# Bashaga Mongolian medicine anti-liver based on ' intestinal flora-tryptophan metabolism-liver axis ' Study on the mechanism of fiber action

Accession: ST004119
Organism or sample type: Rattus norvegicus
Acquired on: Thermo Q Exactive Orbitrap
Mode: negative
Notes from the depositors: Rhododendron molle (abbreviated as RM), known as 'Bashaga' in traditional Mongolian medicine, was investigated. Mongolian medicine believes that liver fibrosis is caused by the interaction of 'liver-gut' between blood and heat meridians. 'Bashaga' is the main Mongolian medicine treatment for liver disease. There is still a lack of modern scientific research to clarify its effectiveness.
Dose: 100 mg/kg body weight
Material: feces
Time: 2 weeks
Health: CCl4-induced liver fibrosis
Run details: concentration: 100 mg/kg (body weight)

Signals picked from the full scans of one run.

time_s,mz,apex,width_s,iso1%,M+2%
555,118.926,1.6e5,83,-,-
555,511.304,1.6e5,39,28,-
555,443.243,1.4e5,6,-,-
555,489.358,1.2e5,9,-,-
555,375.221,8.4e4,15,-,-
555,387.290,8.2e4,13,-,-
555,435.348,7.8e4,13,-,-
555,391.271,6.2e4,11,-,-
555,509.292,6.2e4,15,-,-
555,323.259,5.9e4,13,-,-
555,552.400,5.7e4,9,-,-
555,776.513,5.4e4,11,67,-
555,494.106,4.6e4,26,-,-
557,337.200,4.4e5,9,-,-
557,585.364,3.6e5,9,34,-
557,249.149,1.1e5,9,-,-
557,499.267,6.9e4,13,-,-
557,515.059,6.8e4,11,-,-
557,537.289,5.7e4,17,-,-
557,639.494,5.6e4,48,-,-
557,760.518,3.3e4,52,-,-
559,461.327,2.8e5,11,-,-
559,476.278,2.7e5,15,32,-
559,541.337,2.5e5,9,-,-
559,517.057,1.1e5,13,-,-
559,497.312,9.0e4,9,-,-
559,329.028,7.6e4,15,-,-
559,501.320,6.7e4,13,-,-
559,533.384,6.5e4,63,-,-
562,397.189,3.8e5,9,-,-
562,434.152,3.5e5,11,33,34
562,398.176,3.4e5,9,-,-
562,428.187,3.4e5,11,23,-
562,447.189,3.3e5,9,-,-
562,415.179,3.3e5,9,-,-
562,464.094,3.1e5,9,-,-
562,467.172,3.0e5,11,-,-
562,499.109,2.8e5,11,-,-
562,354.188,2.6e5,13,27,-
562,443.316,2.1e5,11,40,-
562,440.186,1.9e5,11,-,-
562,444.181,1.8e5,11,-,-
562,451.142,1.8e5,11,-,-
562,481.170,1.8e5,11,-,-
562,153.867,1.4e5,131,-,-
562,416.174,1.3e5,9,-,-
562,449.185,1.2e5,9,-,-
562,155.864,1.2e5,85,-,-
562,428.117,1.0e5,9,-,-
562,464.180,9.8e4,6,-,-
562,545.114,9.2e4,22,-,-
562,179.841,9.0e4,6,-,-
562,422.128,8.2e4,6,-,-
562,411.348,8.1e4,43,-,-
562,535.158,7.8e4,9,-,-
562,483.165,6.5e4,6,-,-
562,562.421,6.3e4,9,-,-
562,449.326,5.8e4,15,-,-
562,515.176,5.7e4,15,-,-
562,547.115,5.5e4,9,-,-
562,568.361,5.2e4,13,-,-
562,405.177,5.0e4,13,-,-
564,491.338,3.6e5,9,30,-
564,461.363,2.0e5,11,-,-
564,433.296,1.9e5,11,-,-
564,567.096,8.8e4,19,-,-
564,513.319,7.3e4,9,-,-
564,455.316,7.0e4,11,-,-
564,736.520,5.8e4,24,-,-
566,521.293,4.5e5,15,33,-
566,451.327,2.8e5,11,24,-
566,539.335,2.1e5,13,-,-
566,106.040,2.0e5,11,-,-
566,745.435,1.8e5,11,-,-
566,447.311,1.5e5,13,-,-
566,556.325,1.5e5,9,-,-
566,571.272,1.4e5,6,-,-
566,365.200,7.0e4,24,-,-
566,529.352,3.4e4,69,-,-
566,146.024,3.2e4,15,-,-
568,578.246,3.6e5,9,-,-
568,132.899,2.9e5,17,-,-
568,496.328,2.5e5,9,-,-
568,667.421,2.2e5,9,37,-
568,527.304,2.1e5,11,33,-
568,118.898,2.1e5,13,-,-
568,507.368,1.9e5,37,36,-
568,216.880,1.6e5,13,-,-
568,503.210,1.6e5,9,-,-
568,631.213,1.3e5,9,-,-
568,580.241,1.3e5,13,-,-
568,588.274,1.1e5,6,-,-
568,566.222,1.1e5,6,-,-
568,148.969,1.0e5,11,-,-
568,572.210,1.0e5,9,-,-
568,589.280,8.9e4,11,-,-
568,469.309,7.7e4,11,-,-
568,265.148,4.8e4,17,-,-
568,147.962,4.7e4,13,-,-
568,308.864,4.4e4,17,-,-
568,343.893,4.4e4,41,-,-
568,265.056,3.7e4,26,-,-
568,123.901,3.6e4,26,-,-
570,132.867,4.3e5,11,-,-
570,245.894,4.2e5,19,-,-
570,608.188,2.8e5,9,-,-
570,137.891,2.7e5,11,-,-
570,595.236,2.6e5,9,33,-
570,150.888,2.6e5,15,-,-
570,413.268,2.4e5,11,31,-
570,583.457,2.0e5,6,-,-
570,118.926,1.9e5,47,-,-
570,459.273,1.6e5,9,-,-
570,463.216,1.4e5,9,-,-
570,326.903,1.3e5,30,-,-
570,129.935,1.3e5,30,-,-
570,394.890,1.3e5,52,-,-
570,241.899,1.2e5,17,-,-
570,146.922,1.2e5,47,-,-
570,336.254,1.1e5,9,-,-
570,399.267,1.1e5,11,-,-
570,258.916,1.1e5,30,-,-
570,218.876,9.3e4,13,-,-
570,582.233,9.3e4,9,-,-
570,446.336,9.3e4,22,-,-
570,120.895,9.1e4,9,-,-
570,345.244,8.8e4,9,-,-
570,195.905,7.5e4,19,-,-
570,328.052,7.4e4,35,-,-
570,275.906,7.2e4,28,-,-
570,194.923,7.0e4,60,-,-
570,153.899,6.6e4,13,-,-
570,136.909,6.5e4,15,-,-
570,338.859,6.4e4,24,-,-
570,138.889,6.1e4,17,-,-
570,472.833,5.0e4,17,-,-
570,145.930,4.7e4,62,-,-
570,307.856,4.7e4,17,-,-
570,229.915,4.3e4,47,-,-
570,966.573,4.2e4,15,-,-
570,523.364,4.0e4,36,-,-
570,290.854,3.8e4,39,-,-
570,227.934,3.8e4,17,-,-
570,103.919,3.6e4,22,-,-
570,511.273,3.3e4,28,-,-
570,673.540,3.2e4,17,-,-
570,171.909,2.8e4,28,-,-
572,389.269,4.7e5,9,25,-
572,431.316,3.2e5,9,29,-
572,551.343,2.3e5,11,-,-
572,409.296,2.1e5,9,-,-
572,488.155,1.7e5,9,-,-
572,490.152,9.3e4,9,-,-
572,533.257,8.9e4,19,43,-
572,524.131,8.5e4,9,-,-
572,588.347,7.8e4,9,-,-
572,361.259,5.7e4,9,-,-
572,415.285,4.8e4,26,-,-
572,595.288,3.8e4,11,-,-
572,363.910,3.6e4,36,-,-
574,173.925,1.9e5,30,-,-
574,293.248,1.2e5,17,-,-
574,477.358,8.1e4,15,-,-
574,163.896,6.8e4,24,-,-
574,541.316,5.5e4,13,-,-
574,479.283,4.0e4,22,-,-
574,221.842,3.9e4,19,-,-
574,112.998,2.9e4,22,-,-
577,257.212,3.8e5,11,18,-
577,473.327,3.2e5,9,35,-
577,401.270,2.8e5,11,21,-
577,719.531,1.6e5,9,48,-
577,342.114,1.2e5,9,-,-
577,591.318,1.1e5,15,-,-
577,447.348,9.7e4,9,-,-
577,125.872,8.8e4,22,-,-
577,489.321,8.0e4,9,-,-
577,215.868,7.0e4,22,-,-
577,485.327,7.0e4,9,-,-
577,119.906,4.4e4,24,-,-
577,234.158,3.8e4,39,-,-
577,211.914,3.3e4,26,-,-
577,225.897,3.2e4,17,-,-
579,425.164,1.5e5,6,-,-
579,234.819,7.5e4,19,-,-
579,493.263,7.0e4,19,-,-
579,506.324,6.0e4,9,-,-
579,627.483,5.1e4,30,-,-
579,603.426,4.7e4,22,-,-
579,157.862,3.8e4,11,-,-
579,319.228,3.3e4,15,-,-
581,416.142,3.9e5,7,-,-
581,443.173,2.5e5,7,-,-
581,458.085,2.1e5,7,-,-
581,482.146,2.0e5,7,-,-
581,701.374,1.3e5,9,33,-
581,511.342,1.2e5,7,-,-
581,457.332,1.1e5,13,-,-
581,535.400,8.9e4,37,38,-
581,471.311,6.0e4,11,-,-
581,425.200,5.0e4,9,-,-
581,441.231,4.6e4,11,-,-
581,378.151,4.6e4,11,-,-
581,202.905,3.4e4,59,-,-
581,510.390,3.3e4,7,-,-
581,539.304,3.0e4,9,-,-
583,447.311,1.7e5,9,-,-
583,559.400,1.3e5,7,-,-
583,569.257,1.3e5,11,-,-
583,437.327,1.1e5,9,-,-
583,363.215,9.3e4,9,-,-
583,585.351,8.0e4,9,-,-
583,640.292,4.3e4,9,-,-
583,197.962,3.6e4,34,-,-
585,473.363,2.5e5,21,31,-
585,342.114,2.2e5,9,-,-
585,313.111,2.2e5,15,-,-
585,513.319,1.2e5,11,46,-
585,321.243,1.1e5,11,-,-
585,425.269,1.1e5,7,-,-
585,199.850,1.0e5,69,-,-
585,437.364,1.0e5,28,32,-
585,388.306,8.4e4,9,-,-
585,185.910,7.5e4,24,-,-
585,312.254,7.2e4,19,-,-
585,605.442,6.4e4,49,-,-
585,443.349,5.4e4,9,-,-
585,529.320,5.4e4,19,-,-
585,215.001,4.4e4,50,-,-
585,507.312,4.3e4,43,-,-
585,235.843,4.0e4,34,-,-
585,460.339,4.0e4,11,-,-
587,354.150,2.0e5,13,-,-
587,467.314,1.8e5,11,27,34
587,429.301,7.3e4,17,-,-
587,411.881,6.2e4,35,-,-
587,573.416,5.0e4,11,-,-
587,157.930,4.8e4,24,-,-
587,509.384,3.8e4,9,-,-
587,802.559,3.6e4,62,-,-
587,372.275,3.1e4,15,-,-
590,114.933,4.0e5,89,-,-
590,356.205,2.3e5,9,-,-
590,494.333,2.3e5,11,33,45
590,326.155,2.0e5,9,-,-
590,463.343,1.8e5,6,-,-
590,356.280,1.4e5,11,-,-
590,350.270,1.0e5,6,-,-
590,152.885,9.0e4,15,-,-
590,535.309,8.0e4,17,-,-
590,148.918,6.9e4,28,-,-
590,637.468,6.8e4,15,-,-
590,531.370,3.4e4,37,-,-
590,567.332,3.0e4,6,-,-
590,102.932,2.9e4,15,-,-
592,498.343,3.2e5,13,45,-
592,582.233,3.2e5,8,25,48
592,418.296,2.9e5,6,-,-
592,573.288,2.2e5,8,-,-
592,459.312,2.0e5,13,25,-
592,511.304,1.8e5,11,-,-
592,618.209,1.7e5,8,48,87
592,719.509,1.5e5,8,-,-
592,451.354,1.2e5,8,-,-
592,592.262,1.0e5,6,-,-
592,396.891,8.4e4,47,-,-
592,417.301,8.0e4,32,-,-
592,148.969,7.9e4,17,-,-
592,631.526,7.2e4,8,-,-
592,622.204,5.7e4,8,-,-
592,609.253,5.2e4,6,-,-
592,606.445,3.1e4,32,-,-
596,671.364,2.9e5,11,-,-
596,415.179,1.8e5,11,-,-
596,797.556,1.4e5,8,-,-
596,471.324,1.2e5,17,29,-
596,466.330,1.2e5,8,30,-
596,621.400,1.1e5,8,-,-
596,481.353,9.9e4,21,-,-
596,535.273,9.6e4,8,37,-
596,538.422,6.2e4,11,-,-
596,529.361,5.7e4,11,-,-
596,134.888,4.4e4,32,-,-
596,715.500,4.1e4,15,-,-
598,283.228,2.9e5,11,22,-
598,647.362,1.8e5,21,46,-
598,557.314,7.4e4,15,27,-
598,512.370,7.2e4,13,-,-
598,234.819,5.3e4,15,-,-
598,122.893,5.2e4,15,-,-
598,489.230,4.2e4,26,-,-
598,525.288,3.8e4,19,-,-
598,477.322,3.2e4,17,-,-
598,406.108,3.1e4,15,-,-
600,523.349,1.0e5,9,-,-
600,492.369,8.1e4,9,-,-
600,155.865,5.3e4,21,-,-
600,425.283,4.5e4,11,-,-
600,219.845,4.4e4,11,-,-
600,214.879,3.7e4,13,-,-
600,509.384,3.2e4,19,-,-
600,452.301,2.9e4,11,-,-
602,447.348,1.5e5,11,-,-
602,434.335,1.4e5,13,-,-
602,469.257,7.9e4,28,-,-
602,163.896,5.7e4,15,-,-
602,171.946,5.2e4,22,-,-
602,257.819,3.4e4,11,-,-
602,506.340,3.3e4,22,-,-
602,125.872,3.0e4,13,-,-
604,427.282,4.7e5,8,31,-
604,473.288,4.1e5,8,-,-
604,490.278,3.4e5,8,-,-
604,468.296,2.6e5,8,-,-
604,312.254,2.2e5,6,-,-
604,719.509,1.6e5,8,-,-
604,199.850,9.9e4,51,-,-
604,593.368,8.6e4,8,-,-
604,413.881,4.1e4,39,-,-
607,430.145,2.9e5,6,-,-
607,297.243,2.5e5,13,21,-
607,471.347,1.6e5,9,27,-
607,192.928,1.4e5,66,-,-
607,594.377,9.7e4,11,-,-
607,457.332,5.2e4,17,-,-
607,499.309,4.1e4,19,-,-
609,471.311,4.1e5,11,25,-
609,564.314,1.8e5,9,-,-
609,431.316,1.6e5,11,35,-
609,523.305,1.6e5,9,-,-
609,480.131,9.0e4,9,-,-
609,477.358,8.1e4,15,-,-
609,372.258,7.0e4,9,-,-
609,525.325,6.4e4,32,-,-
609,415.285,5.8e4,13,-,-
609,163.912,5.8e4,26,-,-
609,513.288,5.7e4,11,-,-
609,365.200,5.3e4,9,-,-
609,441.301,5.3e4,11,-,-
609,333.135,4.2e4,13,-,-
609,260.916,3.8e4,26,-,-
609,342.872,3.7e4,15,-,-
609,189.850,3.6e4,52,-,-
609,235.843,3.4e4,17,-,-
609,493.353,3.2e4,13,-,-
611,564.338,4.1e5,17,30,-
611,701.430,3.5e5,7,-,-
611,586.505,2.1e5,24,39,-
611,537.320,1.6e5,19,-,-
611,501.343,1.0e5,11,-,-
611,209.918,9.3e4,85,-,-
611,295.922,7.8e4,59,-,-
611,328.904,7.3e4,36,-,-
611,493.263,7.1e4,19,18,-
611,367.906,3.2e4,30,-,-
611,350.125,3.0e4,21,-,-
613,146.922,7.2e4,13,-,-
613,447.311,5.6e4,9,-,-
613,316.779,3.4e4,40,-,-
615,406.145,3.6e5,6,33,-
615,462.120,2.5e5,6,28,-
615,396.116,2.4e5,6,-,-
615,639.483,7.5e4,11,-,-
615,102.955,3.2e4,47,-,-
615,629.439,2.8e4,32,-,-
617,461.327,4.4e5,9,40,-
617,539.210,4.0e5,6,40,-
617,555.278,3.9e5,6,-,-
617,603.495,3.8e5,19,32,-
617,444.311,2.8e5,15,29,-
617,507.272,2.8e5,6,-,-
617,545.391,2.7e5,9,-,-
617,407.202,2.2e5,13,-,-
617,532.327,1.8e5,9,-,-
617,607.458,1.5e5,41,51,-
617,329.186,1.4e5,11,-,-
617,382.296,1.2e5,11,-,-
617,375.148,1.0e5,11,-,-
617,561.252,8.6e4,6,-,-
617,225.222,8.4e4,13,-,-
617,393.137,7.7e4,9,-,-
617,465.267,6.5e4,11,-,-
617,576.475,5.5e4,19,-,-
617,577.479,4.3e4,6,-,-
620,520.342,3.1e5,6,-,-
620,354.150,2.7e5,9,-,-
620,411.145,1.8e5,9,-,-
620,340.285,1.5e5,11,-,-
620,459.348,1.2e5,11,-,-
620,424.192,1.1e5,13,-,-
620,503.352,1.1e5,13,-,-
620,411.348,9.8e4,28,-,-
620,609.473,9.7e4,9,-,-
620,475.190,8.8e4,6,-,-
620,115.915,7.2e4,26,-,-
620,443.316,4.7e4,15,-,-
620,761.521,4.5e4,22,-,-
620,658.434,3.7e4,21,-,-
622,385.169,3.9e5,9,25,-
622,353.231,3.8e5,9,22,-
